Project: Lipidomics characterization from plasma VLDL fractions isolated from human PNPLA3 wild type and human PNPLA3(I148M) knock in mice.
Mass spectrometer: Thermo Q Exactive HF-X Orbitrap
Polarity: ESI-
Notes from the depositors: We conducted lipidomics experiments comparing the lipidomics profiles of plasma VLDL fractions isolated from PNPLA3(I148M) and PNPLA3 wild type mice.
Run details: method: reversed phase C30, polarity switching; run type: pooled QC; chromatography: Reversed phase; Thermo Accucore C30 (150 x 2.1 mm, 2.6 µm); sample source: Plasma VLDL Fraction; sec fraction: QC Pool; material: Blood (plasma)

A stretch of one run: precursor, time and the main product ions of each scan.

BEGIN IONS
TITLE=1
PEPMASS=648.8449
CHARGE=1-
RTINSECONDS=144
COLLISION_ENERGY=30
57.9024 61
158.9747 100
174.8626 74
189.1467 66
241.0819 85
308.9210 74
323.6927 70
414.4262 81
596.3109 66
END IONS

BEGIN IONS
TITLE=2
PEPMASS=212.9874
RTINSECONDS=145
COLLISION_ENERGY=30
68.9946 8
103.8751 4
112.9845 30
118.9232 10
123.0798 4
128.0092 100
168.9887 43
176.9489 5
180.9068 12
185.1198 4
END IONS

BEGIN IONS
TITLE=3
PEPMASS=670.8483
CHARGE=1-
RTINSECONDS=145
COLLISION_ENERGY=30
74.9012 10
100.9324 11
115.9196 9
158.9749 10
177.8075 8
210.2399 21
210.2469 24
210.2590 100
286.8434 9
304.8741 9
420.3982 9
509.5790 9
515.9490 9
569.8804 9
END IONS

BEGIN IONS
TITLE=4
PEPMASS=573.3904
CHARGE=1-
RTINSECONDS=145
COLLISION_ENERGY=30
95.0236 18
253.7499 17
288.2929 100
315.9439 17
388.9218 20
545.0513 18
558.8365 19
END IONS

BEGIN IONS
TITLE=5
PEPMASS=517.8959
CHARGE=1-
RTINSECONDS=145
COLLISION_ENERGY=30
61.9872 100
64.0668 68
162.0666 63
184.0152 55
459.4095 58
512.9123 59
END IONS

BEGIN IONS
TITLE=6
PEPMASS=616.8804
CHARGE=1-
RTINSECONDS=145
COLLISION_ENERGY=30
100.9324 91
115.9198 100
159.1931 78
284.0381 78
493.0099 96
END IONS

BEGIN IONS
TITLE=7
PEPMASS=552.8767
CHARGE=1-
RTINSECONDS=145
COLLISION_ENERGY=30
106.9828 6
204.0431 6
210.1163 100
210.1275 17
298.2079 7
382.1160 6
475.2977 7
END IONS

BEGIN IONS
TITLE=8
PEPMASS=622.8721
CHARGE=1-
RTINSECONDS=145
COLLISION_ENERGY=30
105.9019 70
140.9144 74
175.1310 71
191.8422 82
208.1180 72
221.7855 71
249.1285 87
274.8315 77
280.1133 81
330.1914 80
479.3010 80
578.8291 100
END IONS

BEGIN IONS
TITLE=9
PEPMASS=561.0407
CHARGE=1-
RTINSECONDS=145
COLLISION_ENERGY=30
223.0292 54
236.9886 48
247.9632 100
249.9423 40
321.9817 55
328.0457 53
332.8513 39
355.1829 47
552.6290 45
END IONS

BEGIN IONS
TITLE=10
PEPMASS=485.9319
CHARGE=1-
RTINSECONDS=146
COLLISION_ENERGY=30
55.9263 19
61.9873 100
62.0520 20
210.2533 30
215.1220 20
248.9233 23
254.0160 22
263.7745 21
290.1806 23
293.1909 21
300.8348 22
339.6754 23
END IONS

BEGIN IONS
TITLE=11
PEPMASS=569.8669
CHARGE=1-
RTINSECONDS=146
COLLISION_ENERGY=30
61.9872 100
69.0974 26
232.9510 33
333.0171 31
END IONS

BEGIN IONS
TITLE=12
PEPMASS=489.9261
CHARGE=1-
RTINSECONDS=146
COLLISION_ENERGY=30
61.9873 100
92.9532 48
184.0595 37
203.0994 35
213.2435 40
397.4682 51
418.4939 41
441.7553 48
END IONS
